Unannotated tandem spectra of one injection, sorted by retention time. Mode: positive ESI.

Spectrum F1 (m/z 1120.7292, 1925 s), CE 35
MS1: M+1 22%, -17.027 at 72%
545.566   14
618.539   19
651.500   15
685.237   25
722.664   13
766.004   28
781.640   23
819.159   16
836.524   17
863.530   10
948.542   18
958.255   24
973.468   12
978.898   23
982.673   20
989.945   22
992.389   19
1007.741   46
1010.653   89
1046.272   22
1093.007   29
1094.089   100

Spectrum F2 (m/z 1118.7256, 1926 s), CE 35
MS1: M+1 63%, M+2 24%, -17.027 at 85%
675.508   87
682.279   65
743.473   65
794.054   27
800.491   41
858.547   26
956.124   29
962.544   96
971.692   34
1086.358   100
1100.953   19

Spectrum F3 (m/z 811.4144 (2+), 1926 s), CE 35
666.036   15
680.083   47
680.987   9
722.673   13
727.922   5
736.613   100
737.473   18
788.130   17
789.073   3
793.298   7
801.677   6
994.463   3
1065.493   6
1066.514   4
1164.585   15
1165.597   10
1166.639   3
1221.663   7
1222.652   5

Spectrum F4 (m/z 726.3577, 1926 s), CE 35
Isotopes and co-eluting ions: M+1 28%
242.958   31
333.379   25
383.226   25
446.314   39
487.001   41
522.368   17
551.032   17
561.520   20
596.337   83
597.848   36
608.328   77
609.405   95
610.360   37
613.627   56
615.740   49
627.348   100
628.387   35
645.091   41
653.093   59
703.079   75
707.555   44
711.476   33

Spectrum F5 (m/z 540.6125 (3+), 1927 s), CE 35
161.180   48
178.020   15
327.288   15
419.080   43
427.947   40
431.474   93
476.161   71
481.119   28
482.550   40
490.207   18
493.905   55
497.166   47
503.426   39
512.377   11
522.127   81
522.948   100
524.529   50
532.371   70
595.773   40
772.568   26
1065.571   46

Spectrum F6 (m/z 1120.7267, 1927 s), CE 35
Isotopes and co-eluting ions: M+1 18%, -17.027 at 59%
597.417   12
622.236   17
654.862   22
733.419   15
739.750   10
810.424   13
863.420   18
869.256   12
878.050   39
879.424   63
895.393   10
903.830   15
987.578   14
989.648   12
990.276   11
994.728   18
1006.718   13
1007.698   53
1010.621   37
1062.973   19
1077.725   14
1093.724   100

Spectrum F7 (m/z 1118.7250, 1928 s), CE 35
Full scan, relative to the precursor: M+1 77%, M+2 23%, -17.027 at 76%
567.310   13
599.418   7
602.406   11
672.681   14
673.628   11
703.329   18
705.622   9
759.581   8
775.953   11
794.485   29
837.901   8
902.335   24
919.146   16
920.401   11
938.098   30
954.776   23
955.603   28
956.564   100
995.826   13
1082.691   10
1091.286   11
1091.896   9

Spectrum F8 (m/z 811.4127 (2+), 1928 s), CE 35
665.851   7
666.633   7
680.128   50
680.929   11
722.688   10
727.825   3
736.673   100
737.515   14
788.185   17
788.909   6
793.554   9
801.797   6
1065.535   6
1066.582   5
1164.561   13
1165.627   13
1166.545   3
1221.575   6
1222.585   6

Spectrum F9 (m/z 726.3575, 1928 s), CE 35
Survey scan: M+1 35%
315.056   12
370.203   15
385.103   16
449.747   13
486.189   13
559.702   70
564.669   23
596.437   82
607.478   12
609.168   83
613.633   80
616.397   11
627.574   65
628.312   57
645.007   22
651.313   12
693.925   29
703.016   11
704.367   28
706.975   16
708.144   100
709.468   22

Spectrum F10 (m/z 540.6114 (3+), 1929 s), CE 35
175.994   20
241.173   18
280.505   44
282.090   40
310.062   14
322.063   16
363.238   14
386.217   36
411.927   12
435.310   26
448.959   97
466.474   17
481.398   16
485.622   97
498.492   28
522.394   100
1603.348   9

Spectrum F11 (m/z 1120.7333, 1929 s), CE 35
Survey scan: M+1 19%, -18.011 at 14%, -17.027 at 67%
312.245   22
760.147   30
772.764   26
777.878   32
790.149   56
794.348   22
798.588   46
810.857   21
863.651   38
878.336   27
922.815   73
964.567   69
973.382   33
978.567   57
989.978   64
1007.427   87
1008.053   27
1010.535   50
1036.960   29
1054.408   27
1077.565   36
1093.734   100

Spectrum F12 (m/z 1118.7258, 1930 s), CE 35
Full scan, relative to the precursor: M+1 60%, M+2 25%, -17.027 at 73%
668.103   4
671.202   5
673.240   11
704.578   3
724.635   3
727.127   7
748.300   4
775.315   4
792.658   8
793.512   17
794.390   33
818.465   6
836.380   4
872.540   8
884.512   9
936.386   4
939.726   5
955.163   38
956.376   100
998.037   4
1064.688   7
1082.132   10

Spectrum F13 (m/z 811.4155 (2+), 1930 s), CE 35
666.130   15
680.138   51
681.146   9
722.759   12
728.196   4
736.619   100
737.455   23
788.134   18
789.011   5
794.044   6
802.272   4
994.495   4
1065.475   7
1066.525   5
1164.537   13
1165.535   12
1166.586   5
1221.671   6
1222.560   5

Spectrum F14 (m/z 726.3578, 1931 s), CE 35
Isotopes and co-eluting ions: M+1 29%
306.161   22
333.372   16
372.218   12
395.231   19
411.175   18
459.382   20
513.519   17
555.326   10
564.016   11
596.463   100
597.677   17
608.270   42
609.331   36
613.324   59
626.447   12
627.657   93
628.641   53
647.375   19
653.445   15
695.211   12
707.215   19
708.184   99

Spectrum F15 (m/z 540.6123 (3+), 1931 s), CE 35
189.178   37
283.428   38
305.110   21
309.028   41
315.241   18
327.140   100
360.355   43
378.213   36
390.224   60
406.230   70
409.385   39
411.159   37
444.128   49
497.306   74
505.817   98
507.150   33
512.135   24
523.001   86
681.300   31
735.925   66
736.717   20
809.361   31

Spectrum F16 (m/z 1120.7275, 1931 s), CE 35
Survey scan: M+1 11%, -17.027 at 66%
434.256   19
651.250   15
674.477   11
711.215   12
758.246   19
765.626   32
790.187   18
793.456   16
796.700   15
811.639   10
852.538   16
879.565   28
890.249   17
957.965   23
958.773   17
989.341   13
1010.510   100
1062.720   25
1077.945   11
1084.198   24
1093.793   93
1101.913   16

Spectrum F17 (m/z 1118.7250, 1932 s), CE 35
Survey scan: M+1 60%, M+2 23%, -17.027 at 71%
483.460   4
559.100   3
646.667   3
703.281   6
704.249   3
713.317   4
758.571   6
792.449   15
793.800   35
794.449   16
818.210   4
836.259   6
884.201   4
919.538   3
920.631   11
955.226   7
956.421   100
1040.832   5
1054.046   4
1063.793   4
1082.606   9
1100.557   3

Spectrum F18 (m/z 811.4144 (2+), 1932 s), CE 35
666.105   21
667.012   4
680.153   64
680.991   15
722.646   18
727.964   6
736.313   64
737.040   100
737.933   5
787.872   12
788.484   19
793.594   13
802.052   8
994.521   7
995.585   4
1065.493   10
1066.516   7
1164.526   22
1165.553   21
1166.560   5
1221.578   8
1222.652   7

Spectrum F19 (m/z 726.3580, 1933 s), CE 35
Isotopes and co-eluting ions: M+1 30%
206.125   15
227.192   25
315.355   28
333.305   9
493.794   13
576.638   11
596.211   100
608.266   41
609.299   44
611.337   22
613.519   44
614.579   12
622.304   12
624.726   13
627.220   65
628.167   19
640.528   9
679.297   12
680.475   18
690.148   15
707.004   18
707.847   73

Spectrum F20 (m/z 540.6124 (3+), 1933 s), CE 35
181.320   56
192.228   18
202.977   22
229.182   20
327.298   60
365.820   89
367.063   15
379.268   25
415.455   25
423.831   32
442.294   33
443.306   48
444.201   54
445.299   67
448.487   30
455.225   35
456.382   15
505.300   63
510.936   100
523.457   19
680.665   98
1113.528   87

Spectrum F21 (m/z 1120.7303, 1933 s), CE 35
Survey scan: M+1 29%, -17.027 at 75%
554.781   9
622.083   15
684.540   11
795.326   13
796.477   14
810.938   11
812.042   14
879.234   19
890.115   12
904.367   9
922.586   19
957.627   19
958.376   100
990.266   8
994.608   11
1010.839   30
1023.478   19
1063.481   14
1077.728   8
1087.840   22
1093.692   29
1102.103   10

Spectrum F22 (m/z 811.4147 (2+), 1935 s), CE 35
665.829   7
666.447   9
680.152   56
681.035   7
722.691   17
727.849   5
736.647   100
737.467   24
788.204   25
789.184   4
793.557   11
801.859   7
994.537   3
1065.505   5
1066.542   5
1164.541   13
1165.529   14
1166.622   4
1221.628   7
1222.536   5

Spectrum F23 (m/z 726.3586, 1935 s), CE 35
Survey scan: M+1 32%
333.228   29
334.115   11
371.219   9
397.146   12
434.326   16
482.483   18
488.092   8
562.878   8
563.814   19
569.087   17
596.433   100
608.328   38
609.349   24
610.642   9
613.345   37
627.589   52
638.893   18
639.726   16
689.371   8
707.398   43
708.510   50
710.470   9

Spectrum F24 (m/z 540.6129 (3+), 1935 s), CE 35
195.219   29
283.038   9
373.334   12
379.275   17
410.373   12
435.399   33
441.160   19
441.892   11
442.602   13
448.476   52
454.969   38
480.582   32
481.592   15
484.106   9
504.399   13
512.083   9
522.432   11
523.390   100
542.215   28
680.039   51
736.551   97
780.434   46

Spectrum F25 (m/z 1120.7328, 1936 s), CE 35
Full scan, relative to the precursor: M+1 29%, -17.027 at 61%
704.653   10
795.435   24
796.547   23
797.615   10
802.292   9
879.590   24
890.108   27
922.678   25
937.781   10
948.133   17
950.937   14
957.687   11
958.428   11
968.483   9
990.004   37
1007.737   100
1010.694   74
1046.978   19
1063.554   16
1077.856   22
1079.333   40
1093.408   34

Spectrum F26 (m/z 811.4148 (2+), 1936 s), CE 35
666.071   13
667.012   3
680.103   49
681.031   8
722.413   8
723.055   8
727.693   4
736.626   100
737.528   16
787.884   10
788.588   12
793.140   5
794.099   6
801.713   5
994.442   4
1065.590   6
1066.596   5
1164.539   14
1165.571   10
1166.558   3
1221.552   6
1222.612   5

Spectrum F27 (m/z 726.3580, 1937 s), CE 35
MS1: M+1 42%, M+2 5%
332.928   9
371.354   17
408.336   11
465.310   14
487.106   19
530.400   11
564.612   9
596.356   88
608.272   38
609.533   15
613.548   60
614.543   19
627.442   100
628.445   15
646.702   13
647.930   10
690.215   8
694.633   16
702.835   9
703.824   14
707.170   42
707.965   64

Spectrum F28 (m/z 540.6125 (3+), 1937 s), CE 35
195.244   16
258.372   14
267.993   7
276.225   11
279.319   11
327.255   13
440.900   23
442.244   8
472.140   35
485.086   26
493.168   26
497.739   11
513.023   7
522.578   100
523.445   8
526.401   46
532.395   6
626.554   5
724.465   5
745.061   13
808.368   4

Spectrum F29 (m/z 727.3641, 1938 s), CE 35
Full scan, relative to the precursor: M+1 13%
263.167   14
311.018   9
345.277   12
354.287   26
375.024   9
417.285   8
439.444   10
554.852   35
597.022   100
597.755   20
603.503   17
609.359   56
610.434   46
614.214   10
615.464   19
628.578   9
629.520   58
647.064   12
683.112   12
683.997   17
708.365   19
709.194   74

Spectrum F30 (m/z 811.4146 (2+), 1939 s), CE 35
666.127   13
680.102   49
680.963   8
722.649   13
728.145   3
736.582   100
737.384   15
787.873   10
788.571   12
793.175   7
794.037   3
801.708   6
994.388   4
1065.531   7
1066.534   5
1164.579   15
1165.588   11
1221.625   6
1222.684   4

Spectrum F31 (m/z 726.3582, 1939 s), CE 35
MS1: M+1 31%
225.137   7
334.189   6
431.226   7
456.076   7
494.322   14
519.322   13
553.448   14
591.461   8
596.410   89
608.274   22
609.421   63
610.973   19
613.554   60
614.651   7
619.534   14
627.414   73
628.430   8
680.245   19
689.387   7
707.434   31
708.196   100
717.107   15

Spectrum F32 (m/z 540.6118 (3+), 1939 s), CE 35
261.318   15
329.203   26
337.226   67
378.354   43
449.198   36
455.146   10
490.583   32
509.363   28
512.405   13
522.800   100
523.543   38
525.038   19

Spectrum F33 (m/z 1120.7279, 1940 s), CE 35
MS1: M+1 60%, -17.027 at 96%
651.586   33
738.354   34
765.496   36
797.120   33
878.127   54
879.437   39
890.066   80
894.723   27
956.035   23
963.352   31
964.720   35
985.154   26
989.810   34
990.446   50
994.769   28
1007.716   100
1009.533   26
1010.749   45
1062.602   38
1077.401   24
1093.605   76
1102.974   58

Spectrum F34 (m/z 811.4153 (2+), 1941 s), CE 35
666.114   13
680.053   51
680.971   8
722.421   6
723.079   9
727.743   3
736.588   100
737.446   21
787.856   11
788.598   12
793.181   9
794.139   4
801.802   7
994.453   4
1065.482   8
1066.496   4
1164.581   19
1165.580   9
1166.574   4
1221.594   6
1222.608   5

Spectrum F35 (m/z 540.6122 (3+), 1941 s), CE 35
289.991   7
314.547   14
327.281   5
330.901   9
379.313   7
397.323   26
401.488   31
406.210   67
407.407   32
427.223   15
450.814   9
455.638   61
460.451   12
482.032   6
490.404   6
496.347   63
498.105   41
511.137   20
522.541   75
525.495   10
736.512   100
808.621   72

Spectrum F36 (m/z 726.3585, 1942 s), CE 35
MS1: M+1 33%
271.118   15
309.375   9
333.327   15
353.388   10
405.229   11
464.386   16
487.370   7
518.196   7
529.300   12
544.313   11
548.961   8
595.332   7
596.250   100
597.080   10
608.344   27
609.367   47
613.460   86
627.491   81
679.328   13
688.954   13
707.114   45
708.226   89

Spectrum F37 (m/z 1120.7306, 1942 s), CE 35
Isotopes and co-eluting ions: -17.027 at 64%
618.416   7
708.625   12
778.448   57
781.385   13
785.332   23
798.372   20
813.551   8
863.491   39
877.876   10
878.683   28
879.730   21
912.682   8
944.720   11
958.791   28
964.503   19
978.689   14
991.642   8
1007.887   29
1010.650   36
1062.293   9
1077.770   17
1093.759   100

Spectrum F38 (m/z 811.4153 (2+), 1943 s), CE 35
666.110   13
667.015   3
679.876   26
680.479   33
722.349   7
723.115   8
727.773   3
736.593   100
737.451   17
788.166   18
789.048   4
793.209   7
794.026   4
801.652   6
994.467   4
1065.484   6
1066.519   5
1164.592   16
1165.611   12
1166.664   5
1221.630   7
1222.635   4

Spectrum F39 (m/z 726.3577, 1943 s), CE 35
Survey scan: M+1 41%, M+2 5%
304.291   11
411.216   12
455.406   25
506.345   11
513.309   32
538.499   11
546.254   12
564.328   12
596.504   83
607.077   13
608.370   66
609.404   56
613.171   46
613.835   40
627.493   75
628.407   13
667.260   11
690.289   13
699.456   22
707.482   33
708.119   100
710.388   14

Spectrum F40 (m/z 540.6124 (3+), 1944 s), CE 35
184.152   24
211.664   34
235.284   44
258.197   30
308.412   10
310.113   69
367.880   21
378.289   42
397.351   22
398.451   11
412.625   43
487.196   64
489.414   66
490.187   93
494.158   36
496.267   35
508.333   25
522.436   48
523.303   100
525.475   22
626.476   51
736.417   51

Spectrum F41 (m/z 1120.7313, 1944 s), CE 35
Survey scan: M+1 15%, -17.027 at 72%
556.406   31
671.597   36
797.761   38
799.490   34
808.506   25
836.743   24
859.729   25
877.893   55
879.302   40
956.197   32
990.014   85
994.681   89
1007.667   93
1009.350   64
1010.542   100
1023.693   38
1062.832   40
1066.523   26
1077.760   27
1093.595   87
1102.620   37
1103.901   58

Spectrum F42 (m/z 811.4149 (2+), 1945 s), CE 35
666.110   16
666.962   5
680.096   64
681.001   12
722.750   17
723.496   4
727.697   6
736.335   67
737.031   100
787.876   15
788.562   20
792.907   5
793.648   10
801.739   8
994.413   5
1065.552   11
1066.584   7
1164.551   20
1165.576   15
1166.545   5
1221.557   10
1222.582   6

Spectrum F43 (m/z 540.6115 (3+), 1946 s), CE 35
185.011   52
227.613   50
302.565   17
308.267   39
309.924   18
327.196   54
337.181   17
350.270   20
359.042   24
428.918   20
435.303   24
442.583   15
448.291   18
467.484   18
494.105   32
497.179   18
509.381   18
522.300   100
523.475   54
611.383   52
626.352   23
736.652   22

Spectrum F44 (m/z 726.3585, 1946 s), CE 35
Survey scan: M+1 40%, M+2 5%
229.018   8
332.271   13
333.371   10
334.074   8
371.357   8
402.393   9
490.387   12
564.026   13
595.520   24
596.374   100
608.508   14
609.335   62
613.363   86
627.393   51
628.450   18
634.539   12
667.444   11
682.357   11
689.405   13
692.936   27
707.399   49
708.334   73

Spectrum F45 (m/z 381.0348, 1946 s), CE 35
311.995   33
313.046   100

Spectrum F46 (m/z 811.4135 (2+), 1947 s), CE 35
666.210   13
680.153   51
681.077   8
722.735   12
723.635   5
728.389   3
736.677   100
737.522   17
788.193   18
789.118   4
793.186   6
793.889   5
801.833   3
994.418   4
995.505   3
1065.575   8
1066.497   5
1164.593   14
1165.622   12
1166.658   4
1221.701   4
1222.724   5

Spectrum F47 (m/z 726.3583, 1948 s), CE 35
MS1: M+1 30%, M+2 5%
370.304   10
392.132   25
399.364   31
469.372   43
488.336   13
513.974   36
515.346   26
546.161   12
588.774   18
595.380   10
596.527   63
608.361   41
609.461   86
613.366   100
627.433   38
628.271   23
652.298   10
685.170   48
694.385   12
707.002   21
708.236   64
709.008   10

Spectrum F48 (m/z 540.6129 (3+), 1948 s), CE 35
443.389   14
482.350   7
491.367   9
498.197   5
500.792   4
509.879   9
522.234   4
525.688   17
626.422   5
680.276   15
736.871   100

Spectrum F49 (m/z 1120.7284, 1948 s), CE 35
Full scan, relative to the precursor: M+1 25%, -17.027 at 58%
508.349   15
554.148   17
646.097   33
654.378   18
765.734   18
766.547   19
781.122   18
784.080   17
808.358   19
811.309   18
877.990   46
879.394   39
921.970   17
932.737   20
936.599   16
946.816   28
989.665   62
1007.633   89
1010.875   47
1078.018   32
1092.584   38
1093.648   100

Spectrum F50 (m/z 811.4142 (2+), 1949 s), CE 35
666.152   11
679.852   23
680.514   30
722.631   15
723.581   3
727.729   4
736.632   100
737.461   22
788.112   16
788.989   6
792.740   3
793.728   6
802.182   4
994.448   3
1065.510   8
1066.546   4
1164.561   13
1165.536   12
1166.560   3
1221.757   5
1222.647   5

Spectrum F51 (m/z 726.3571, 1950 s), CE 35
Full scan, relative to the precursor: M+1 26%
333.255   27
351.295   20
416.119   17
527.429   20
550.381   15
584.506   27
585.526   24
596.355   76
608.426   100
609.469   91
613.424   88
614.392   66
621.242   16
627.271   92
628.224   23
679.791   20
688.496   20
696.848   15
697.631   24
707.309   84
708.215   76
709.032   25

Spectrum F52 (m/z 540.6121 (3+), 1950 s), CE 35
156.196   10
245.124   26
250.172   15
259.291   12
287.228   18
289.374   21
294.425   19
310.934   24
350.306   17
351.084   10
440.362   43
441.509   20
456.030   13
463.328   17
471.951   13
482.395   17
497.147   13
504.445   27
512.557   28
523.409   11
664.887   20
737.015   100

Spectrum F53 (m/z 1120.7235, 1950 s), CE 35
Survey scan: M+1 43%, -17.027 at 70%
529.238   16
567.317   14
639.339   15
651.512   27
778.163   19
788.059   27
798.799   24
812.354   20
835.568   21
849.809   20
879.655   24
964.537   41
971.894   14
979.197   31
986.351   23
989.868   23
992.136   29
994.500   53
1007.583   24
1010.731   22
1093.868   100
1102.232   23

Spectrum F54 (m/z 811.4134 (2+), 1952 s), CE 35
665.846   10
666.543   14
680.125   71
681.005   12
722.332   11
723.053   15
727.850   7
736.330   81
737.005   100
787.869   16
788.623   22
793.156   9
794.060   6
802.193   8
994.435   6
1065.546   12
1066.490   8
1164.596   27
1165.641   18
1166.723   5
1221.648   9
1222.604   6

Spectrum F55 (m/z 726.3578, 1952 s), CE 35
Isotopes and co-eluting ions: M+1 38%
329.005   10
353.075   19
448.325   11
455.361   9
516.558   11
547.622   10
553.089   13
563.906   27
596.469   100
608.462   63
609.308   58
613.445   100
614.462   17
624.051   12
626.407   12
627.420   96
628.527   55
665.033   14
685.590   16
704.962   26
707.401   20
708.536   38

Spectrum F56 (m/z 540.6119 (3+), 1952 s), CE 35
222.954   19
239.125   18
309.665   21
327.146   100
337.442   10
368.417   30
408.240   23
412.068   68
423.228   34
426.424   10
434.084   15
466.751   33
469.205   12
484.001   27
488.273   40
497.335   12
512.205   10
521.148   20
521.915   10
522.851   24
555.258   15
735.665   63

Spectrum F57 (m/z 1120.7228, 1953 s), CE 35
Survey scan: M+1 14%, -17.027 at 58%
558.333   90
570.672   20
651.365   21
654.288   16
786.576   30
801.656   23
810.958   19
863.248   23
863.985   20
878.063   15
879.367   60
922.553   70
964.630   37
973.864   35
1007.826   53
1010.848   15
1025.591   42
1062.793   17
1077.540   29
1093.428   100
1094.039   41
1103.740   35

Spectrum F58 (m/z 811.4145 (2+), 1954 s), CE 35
666.122   13
679.828   24
680.492   31
722.678   14
727.693   6
736.611   100
737.457   18
788.198   19
789.142   5
793.137   6
794.118   4
801.756   7
994.454   4
995.503   3
1065.549   6
1066.503   4
1164.582   15
1165.623   10
1221.643   6
1222.613   4

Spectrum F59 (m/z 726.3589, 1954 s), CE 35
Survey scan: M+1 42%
280.294   10
315.370   10
399.086   9
427.451   19
455.228   9
469.389   26
506.427   16
560.402   17
596.468   82
597.593   13
608.471   68
609.316   27
613.068   35
613.676   13
627.590   100
628.391   24
642.345   19
645.808   9
680.181   15
681.611   13
707.249   27
708.405   36

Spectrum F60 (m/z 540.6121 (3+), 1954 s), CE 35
239.296   5
241.443   22
346.290   24
371.395   12
372.211   12
377.772   19
397.395   15
407.360   20
441.240   12
457.694   5
464.170   11
472.037   9
485.093   29
491.815   9
498.312   5
505.116   31
511.555   18
522.336   100
523.059   7
525.666   56
808.414   14
825.604   20

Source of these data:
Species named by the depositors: Brassica oleracea var. capitata
Mass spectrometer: LTQ-FT (Thermo Fisher Scientific)
Sample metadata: tissue: leaf; organism: Brassica oleracea var. capitata; cultivar: Satsukiou
Project: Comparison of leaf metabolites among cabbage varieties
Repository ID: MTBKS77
